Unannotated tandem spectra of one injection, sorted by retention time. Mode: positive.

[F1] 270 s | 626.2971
110.070:4 120.079:7 129.101:9 130.049:4 136.074:4 201.121:6 233.161:5 413.977:3 416.973:4 476.991:5 477.991:6 478.986:8 541.008:11 542.011:4 559.019:6 622.028:12 623.030:100 624.031:36

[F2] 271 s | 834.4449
120.079:42 126.053:38 129.102:75 169.096:35 183.148:37 187.142:59 195.112:36 200.140:59 211.142:37 227.099:37 228.133:46 242.184:42 325.187:44 327.138:38 344.145:36 518.766:38 615.816:100 616.318:36

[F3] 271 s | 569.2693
110.071:53 118.084:9 120.080:33 129.102:15 136.075:34 166.058:10 174.089:12 183.112:10 192.102:15 195.086:9 207.123:11 235.116:26 237.122:100 238.125:14 265.117:16 283.140:9 400.164:9 489.719:9

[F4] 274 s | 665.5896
129.101:99 130.104:21 159.076:27 171.112:30 187.146:21 200.137:27 201.124:21 217.083:23 243.141:24 259.103:27 314.133:22 330.139:21 330.175:30 401.214:43 411.197:21 429.207:24 572.216:23 622.026:100

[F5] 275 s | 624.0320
477.988:5 540.005:12 558.015:4 622.029:100

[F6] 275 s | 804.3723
120.080:37 129.101:80 171.114:27 183.111:46 201.123:100 226.113:26 226.155:45 227.061:31 227.103:26 229.118:36 230.116:36 256.132:25 256.164:29 284.197:31 299.120:27 344.142:31 461.220:29 568.826:30

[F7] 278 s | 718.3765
110.072:44 129.101:100 136.077:34 141.104:31 155.080:42 159.090:30 173.091:28 173.127:27 184.073:27 200.113:25 201.127:35 228.132:26 242.185:26 300.153:27 372.172:27 429.238:29 532.275:26 542.296:27

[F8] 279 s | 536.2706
104.050:15 120.078:46 132.077:9 147.109:12 171.109:9 181.093:14 199.103:11 206.095:43 233.159:12 248.155:29 251.116:100 252.118:15 279.110:22 282.139:13 330.174:9 349.200:13 446.251:46 447.254:10

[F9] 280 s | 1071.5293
248.156:11 251.115:5 279.110:7 330.176:5 349.202:5 366.133:5 392.191:7 428.239:8 446.251:60 447.252:16 448.260:4 461.210:9 479.224:6 495.196:4 593.314:11 680.341:9 1053.519:4 1071.529:100

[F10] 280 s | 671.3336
120.078:53 129.100:100 136.072:48 141.099:28 155.080:39 171.111:34 177.097:36 181.094:50 186.121:42 195.105:28 199.103:62 201.122:29 213.088:39 244.085:40 244.160:32 251.112:33 261.149:52 429.233:47

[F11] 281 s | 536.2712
104.050:17 120.078:65 129.099:10 130.062:10 147.109:13 181.093:15 199.103:10 206.096:41 230.145:10 233.160:13 248.155:31 251.116:100 252.119:14 279.110:21 282.138:15 349.200:12 446.252:41 447.254:10

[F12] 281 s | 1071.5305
120.078:6 136.073:9 230.145:6 248.155:11 251.115:7 279.109:20 330.173:7 348.131:8 392.189:7 428.239:11 446.251:74 447.252:17 461.210:8 479.220:10 593.324:9 594.318:8 680.350:10 1071.530:100

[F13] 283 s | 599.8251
110.070:18 120.080:18 129.101:51 136.075:34 147.118:19 155.116:16 159.092:21 169.132:100 171.146:19 187.109:18 197.127:25 201.122:36 213.086:22 216.133:32 229.153:53 286.173:20 287.184:16 312.155:36

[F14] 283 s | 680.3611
120.078:44 129.102:100 130.064:26 136.077:37 145.099:22 155.084:26 159.077:28 159.092:30 186.122:23 199.106:28 201.122:47 203.065:34 215.102:28 226.152:26 240.128:22 246.136:28 251.153:23 283.136:42

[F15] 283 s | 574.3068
110.072:71 120.081:54 129.101:94 132.079:36 141.101:29 155.082:36 159.091:100 166.061:44 186.123:37 199.104:33 201.123:27 209.140:39 213.085:29 215.137:32 220.106:40 237.134:86 350.216:31 451.262:26

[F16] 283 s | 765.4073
110.071:53 120.083:28 127.085:34 129.102:100 130.053:41 159.076:34 169.132:40 183.113:29 189.091:34 197.125:44 213.080:29 216.135:33 220.104:39 226.152:47 237.132:74 245.078:36 261.098:33 371.206:37

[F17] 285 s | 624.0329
477.988:4 540.005:11 558.015:4 622.029:100

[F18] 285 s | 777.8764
102.055:35 110.070:35 120.080:100 129.101:56 136.075:64 143.118:34 185.126:32 187.074:56 201.121:58 207.113:37 213.085:39 226.153:36 229.120:39 235.102:37 300.153:36 316.118:32 446.273:41 730.409:37

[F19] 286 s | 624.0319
477.988:5 540.005:11 558.015:3 622.029:100

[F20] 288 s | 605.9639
110.071:100 111.059:20 120.080:60 129.102:92 136.075:65 146.062:23 159.082:22 166.062:23 173.129:29 201.124:34 208.067:28 213.083:25 226.156:23 235.117:67 237.124:46 285.131:28 343.214:20 498.213:20

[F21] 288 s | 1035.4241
231.060:15 256.165:11 273.071:26 388.096:74 389.099:14 473.184:33 474.188:9 501.180:83 502.183:21 572.217:100 573.220:28 643.255:76 644.258:21 645.260:10 756.337:31 757.341:14 855.408:11 1035.425:22

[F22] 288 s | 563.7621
110.071:72 120.080:43 129.101:74 136.076:82 137.080:25 155.081:33 159.111:36 175.121:29 192.103:30 201.121:29 213.118:36 235.116:62 237.123:100 238.127:35 257.138:49 265.115:39 377.220:26 513.250:26

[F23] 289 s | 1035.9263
185.129:14 231.058:23 256.162:25 273.070:27 388.097:81 389.099:22 473.185:36 474.186:16 501.181:94 502.188:21 572.218:100 573.220:46 643.254:89 644.257:33 756.339:47 757.338:17 855.410:19 1035.922:30

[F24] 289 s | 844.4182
120.080:35 126.054:38 129.100:79 147.112:39 171.113:39 199.105:48 213.121:34 218.148:47 243.143:49 259.102:80 302.145:46 312.131:34 314.137:39 330.140:69 330.170:40 401.214:100 411.199:57 429.208:57

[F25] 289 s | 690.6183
110.069:62 129.100:62 130.050:48 157.131:32 158.044:58 159.090:39 169.132:32 185.055:33 185.128:56 185.162:40 187.109:33 200.142:32 227.101:31 231.059:40 256.165:100 273.071:46 355.232:42 388.098:37

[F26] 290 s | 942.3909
102.052:31 110.074:32 166.061:30 186.081:37 201.085:38 201.120:37 231.059:40 244.093:36 274.089:88 350.216:43 388.096:100 451.262:35 501.180:81 502.180:32 572.216:83 643.255:45 644.259:31 690.331:31

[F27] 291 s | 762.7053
110.071:37 120.080:44 129.102:100 159.090:27 173.127:25 185.088:27 186.119:22 187.107:24 197.129:37 201.122:38 213.087:39 226.152:22 227.104:25 267.147:32 284.126:31 325.225:32 729.336:25 739.962:23

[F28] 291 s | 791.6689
110.071:18 129.101:49 159.091:28 166.061:43 186.124:17 199.105:15 209.137:24 220.107:27 237.134:100 238.136:15 251.149:20 350.218:40 356.142:14 416.260:17 451.264:31 602.324:15 659.344:61 660.345:21

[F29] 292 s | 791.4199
110.071:21 129.102:49 159.091:23 166.060:47 186.124:20 199.107:14 209.139:21 214.117:13 220.108:30 237.134:100 238.136:12 251.149:16 350.218:42 416.259:14 451.263:19 659.344:54 660.348:14 758.415:12

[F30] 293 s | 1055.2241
129.101:14 166.060:44 209.138:23 220.104:29 232.139:18 237.134:100 238.136:25 251.146:16 350.216:79 351.219:21 380.195:19 416.259:18 451.266:55 452.267:21 609.857:14 660.348:14 1031.565:13 1055.227:22

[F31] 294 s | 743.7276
129.102:43 131.080:26 159.080:33 186.122:29 201.123:20 232.141:21 254.150:18 258.144:35 313.149:19 341.180:22 359.191:19 412.218:29 416.261:24 430.227:23 543.312:21 602.323:22 659.346:100 660.349:37

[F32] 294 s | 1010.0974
158.043:27 185.130:14 231.059:32 256.164:20 273.072:21 343.209:34 360.100:14 370.088:14 388.096:93 473.187:42 501.181:100 502.180:20 572.218:83 573.222:22 643.256:51 644.262:31 756.342:31 855.407:15

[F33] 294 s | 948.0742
175.118:39 203.063:52 227.104:31 231.060:59 255.145:33 256.165:35 273.071:53 343.204:62 370.084:37 388.096:100 389.098:34 501.180:89 572.217:78 573.215:35 630.284:33 643.253:86 756.332:40 855.415:35

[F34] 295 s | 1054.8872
129.099:40 159.091:28 213.077:28 220.108:31 227.098:31 237.134:100 258.145:26 298.133:23 345.205:23 350.214:64 352.194:26 380.189:23 451.267:36 457.202:23 725.361:26 763.377:24 826.112:24 1054.878:34

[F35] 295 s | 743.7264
129.101:83 131.081:49 141.102:28 159.079:68 159.088:80 186.123:36 201.122:34 244.097:35 254.148:32 258.145:43 286.176:39 313.150:46 341.182:33 344.143:29 359.191:33 412.219:47 659.344:100 660.350:32

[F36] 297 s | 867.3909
110.071:69 120.080:65 129.102:91 143.117:48 147.075:35 183.112:39 185.091:40 199.105:34 202.083:35 213.086:39 215.137:37 216.131:37 244.094:56 245.075:39 259.092:42 261.117:100 358.159:39 561.310:45

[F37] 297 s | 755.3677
110.072:35 120.080:76 126.053:33 129.101:100 130.067:34 136.074:47 159.092:46 175.119:32 197.125:32 199.074:50 201.122:34 213.086:44 227.068:36 244.092:31 328.153:36 357.172:32 446.267:38 529.726:34

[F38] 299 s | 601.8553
110.070:21 120.079:26 129.102:40 133.085:72 143.081:28 144.076:100 146.092:16 166.087:32 177.113:39 185.164:26 188.102:41 201.120:22 221.135:34 226.154:20 244.098:16 269.162:15 284.137:18 391.185:19

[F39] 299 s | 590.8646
110.069:14 117.090:14 120.080:24 124.080:17 129.101:32 133.085:100 144.074:19 155.097:12 166.089:25 169.097:17 177.111:49 180.100:23 187.105:19 201.122:17 221.136:21 228.137:13 267.180:12 567.301:12

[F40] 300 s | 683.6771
110.071:32 120.080:100 129.103:45 141.067:15 158.092:14 159.078:20 171.113:16 175.119:19 187.069:22 201.123:14 207.112:33 229.119:18 235.108:20 254.152:15 300.157:17 446.270:36 473.169:15 616.372:24

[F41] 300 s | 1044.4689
129.102:49 147.073:32 175.120:30 186.089:29 243.106:38 358.134:100 359.118:30 375.161:50 473.165:38 489.188:30 549.159:32 549.297:40 735.363:38 819.313:38 864.402:46 918.383:49 935.439:32 1044.476:59

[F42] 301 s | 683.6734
110.069:37 120.080:100 129.102:75 157.133:61 159.074:32 159.092:45 171.112:35 183.111:35 195.106:33 201.124:54 207.114:63 229.122:33 238.120:37 308.169:31 359.249:31 446.273:32 622.024:32 624.181:39

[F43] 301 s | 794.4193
110.070:41 129.102:96 136.075:58 159.088:66 173.093:49 183.110:68 186.121:65 201.122:71 213.119:43 227.102:41 229.120:41 243.133:41 245.078:100 258.137:48 341.177:64 372.207:59 412.215:63 430.234:57

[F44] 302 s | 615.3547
120.080:21 124.081:17 129.100:31 131.075:14 133.085:100 144.076:35 155.100:20 157.099:17 166.089:31 177.110:61 187.108:13 187.144:14 188.104:20 201.120:19 221.138:15 248.156:14 321.130:14 446.260:22

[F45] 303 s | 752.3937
110.072:24 120.079:24 129.102:86 157.098:31 157.131:24 159.093:36 166.060:35 186.120:29 189.121:33 201.086:28 201.124:24 214.118:33 215.137:27 220.107:26 237.134:100 244.094:43 254.150:27 451.266:27

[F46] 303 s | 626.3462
110.070:5 129.102:7 133.086:10 144.077:4 166.090:5 177.112:6 333.946:4 351.958:4 477.991:4 478.993:5 540.003:5 541.006:11 542.007:4 559.017:8 622.026:9 623.030:100 624.031:30 626.348:49

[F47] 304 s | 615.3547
110.070:31 120.080:63 124.081:25 129.102:100 132.079:30 136.076:39 155.098:33 159.090:31 173.127:50 175.117:34 177.112:37 200.140:35 201.122:59 213.089:46 227.103:39 229.122:29 350.173:28 436.260:27

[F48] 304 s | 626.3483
102.068:5 110.073:5 129.100:4 133.085:24 155.098:4 159.089:4 177.111:12 258.148:3 478.989:5 479.992:3 540.007:6 541.007:15 542.013:8 559.023:4 622.025:5 623.031:100 624.033:28 626.345:15

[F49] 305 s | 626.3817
102.067:15 120.082:6 124.082:5 125.992:5 129.104:8 133.087:25 146.097:5 155.100:5 177.113:12 331.958:5 415.973:5 477.999:8 512.289:6 541.013:9 542.010:5 622.029:6 623.034:100 624.036:37

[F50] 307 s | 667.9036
110.071:24 129.105:35 133.087:90 144.078:86 155.100:19 156.081:22 159.095:17 166.092:53 177.115:80 188.105:27 201.125:18 210.118:25 213.089:21 221.142:31 232.132:20 540.012:30 622.036:100 623.046:31

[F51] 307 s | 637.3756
103.058:28 110.073:27 120.084:57 129.104:100 133.088:67 136.077:31 144.077:36 169.100:28 173.132:37 178.118:37 185.092:33 189.091:27 200.140:30 213.086:53 226.158:27 229.126:31 246.087:27 602.031:29

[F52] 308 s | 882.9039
158.046:18 203.070:14 231.064:28 273.075:34 388.103:100 389.107:16 438.189:17 473.195:34 501.188:89 502.192:25 525.222:15 572.225:94 573.230:29 643.263:70 644.267:18 696.290:18 756.348:23 811.318:28

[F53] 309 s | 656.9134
110.073:24 120.082:29 124.080:21 129.104:34 133.087:87 143.118:23 144.077:29 155.103:33 159.092:22 166.091:28 175.101:24 177.114:100 185.095:24 187.148:21 213.092:19 221.140:28 327.207:25 357.183:26

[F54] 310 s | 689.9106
102.067:10 110.070:15 120.080:11 129.101:22 133.086:100 134.090:12 136.076:13 144.076:67 166.090:29 175.096:16 177.112:55 178.116:12 183.127:10 187.110:13 188.103:19 199.178:12 221.138:25 232.132:22

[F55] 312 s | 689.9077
102.066:21 110.072:24 111.071:17 120.079:14 129.101:50 133.087:100 136.079:19 144.074:19 166.089:42 173.127:16 177.111:36 183.148:14 188.101:36 197.130:15 207.117:17 213.087:14 221.138:22 511.743:14

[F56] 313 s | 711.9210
110.072:18 120.082:30 129.101:59 130.065:17 131.069:16 133.085:100 136.077:24 144.076:96 166.090:46 173.091:15 177.112:98 188.101:38 197.126:21 199.123:17 210.116:28 221.136:30 309.188:16 331.174:18

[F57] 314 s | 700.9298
104.052:35 110.069:30 120.079:38 124.081:19 129.100:69 133.086:99 136.074:32 144.078:37 146.092:24 159.091:21 177.112:100 183.145:23 197.129:24 201.123:34 207.108:20 213.085:27 260.105:31 375.152:21

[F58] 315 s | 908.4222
129.105:21 158.046:23 231.064:46 256.169:32 273.075:33 343.216:46 388.105:100 389.107:25 458.241:19 473.195:29 501.190:72 502.194:25 572.228:81 573.236:21 643.264:66 644.274:17 756.356:20 905.433:17

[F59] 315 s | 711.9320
102.057:22 104.055:21 110.072:39 120.083:35 129.104:100 133.087:35 136.078:43 149.075:26 186.127:23 187.146:42 197.131:23 215.141:22 240.138:22 243.137:22 244.094:21 260.110:65 300.125:23 373.193:32

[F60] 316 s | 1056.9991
102.058:12 104.057:21 129.108:36 149.080:20 186.130:14 187.152:34 201.131:21 215.148:26 229.127:11 243.143:24 260.117:100 261.120:18 300.132:14 344.198:28 373.204:35 374.206:11 401.183:11 520.280:14

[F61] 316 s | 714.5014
104.057:25 110.075:22 120.085:18 129.107:100 136.081:35 149.080:23 186.130:20 187.151:33 201.132:19 203.075:17 215.148:22 240.145:17 243.090:18 260.117:49 300.131:20 373.203:21 401.183:16 661.431:18

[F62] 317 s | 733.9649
101.074:23 110.074:35 120.086:43 129.107:46 133.091:100 136.081:40 144.082:90 155.105:25 166.096:48 168.113:23 177.120:68 187.151:26 188.109:33 201.130:23 221.146:31 232.142:29 235.127:24 260.113:39

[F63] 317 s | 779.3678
102.058:19 104.057:18 120.086:24 129.107:77 136.081:32 149.080:21 186.131:18 187.152:46 201.131:21 215.148:28 240.144:20 243.089:17 260.117:100 261.122:14 300.130:16 373.207:27 725.956:17 726.459:15

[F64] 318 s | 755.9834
102.071:21 110.077:25 117.094:16 120.086:28 129.108:63 133.092:100 136.081:32 144.083:52 159.099:14 166.099:47 171.120:23 177.120:73 188.112:27 210.126:15 213.095:13 219.139:14 221.151:34 232.140:19

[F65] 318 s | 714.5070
102.060:12 110.076:17 120.086:53 129.108:100 136.082:36 159.099:23 186.132:13 187.152:12 201.133:15 233.177:13 240.108:19 240.144:14 257.208:12 258.121:10 260.118:20 300.132:10 357.192:11 358.169:13

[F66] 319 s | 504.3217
102.074:19 124.085:16 131.077:20 133.091:100 139.057:14 144.085:56 146.103:16 152.065:25 177.120:50 178.123:15 188.118:17 196.093:15 199.100:14 221.148:18 227.110:14 283.188:14 391.216:15 393.227:17

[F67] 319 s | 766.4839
102.057:10 104.055:9 110.073:18 120.083:49 129.105:100 136.078:34 159.096:15 186.128:10 187.148:11 201.127:15 215.143:11 233.170:9 240.103:16 240.139:12 260.112:19 300.125:8 358.162:15 373.196:9

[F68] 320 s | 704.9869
102.057:25 104.055:16 110.073:20 120.083:23 129.105:100 136.078:41 149.077:24 186.127:22 187.147:47 197.132:21 201.127:18 215.144:29 240.138:17 260.112:67 373.194:24 401.177:16 668.922:20 669.425:16

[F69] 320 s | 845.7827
104.055:49 110.073:29 120.084:27 129.105:100 136.078:32 149.077:41 175.122:22 187.148:58 201.128:26 215.144:45 243.085:22 260.112:83 261.115:22 300.124:30 373.198:45 401.173:21 732.970:29 733.473:21

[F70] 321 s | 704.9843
102.056:23 104.054:19 110.073:29 120.082:27 129.104:100 136.077:54 149.076:20 186.127:22 187.146:40 201.125:23 214.158:16 215.143:21 240.137:18 260.110:64 300.124:18 373.196:16 604.395:16 668.915:18

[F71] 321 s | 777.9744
104.055:20 110.074:17 120.083:27 129.104:100 133.087:16 136.077:44 144.079:17 177.115:21 186.128:16 187.146:32 197.132:14 201.127:17 215.141:22 243.085:14 260.109:37 373.196:15 725.939:13 726.444:19

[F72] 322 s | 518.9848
102.068:29 111.073:13 115.078:9 124.082:21 133.088:100 144.078:20 146.097:15 147.035:10 155.103:13 166.091:17 174.078:11 177.115:63 178.118:9 182.060:11 188.108:17 221.139:12 305.168:10 481.266:16

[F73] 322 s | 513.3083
102.068:69 117.092:16 124.081:25 129.101:18 133.087:93 144.083:20 166.092:22 168.111:22 175.102:25 177.115:100 178.117:22 221.143:25 231.118:15 305.158:14 393.209:16 437.238:20 479.247:14 481.266:14

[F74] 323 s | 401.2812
98.098:6 100.114:15 115.963:4 126.093:5 133.971:7 143.120:100 144.123:14 152.063:4 169.100:4 197.167:5 215.179:23 216.181:4 226.103:4 241.158:17 285.232:6 311.211:12 357.291:14 401.281:6

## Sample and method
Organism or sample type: Homo sapiens
Acquired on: maXis
Study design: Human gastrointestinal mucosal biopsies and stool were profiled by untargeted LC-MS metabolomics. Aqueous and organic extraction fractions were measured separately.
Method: aqueous extract, maXis
Material: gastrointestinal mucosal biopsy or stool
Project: Human dataset
MassIVE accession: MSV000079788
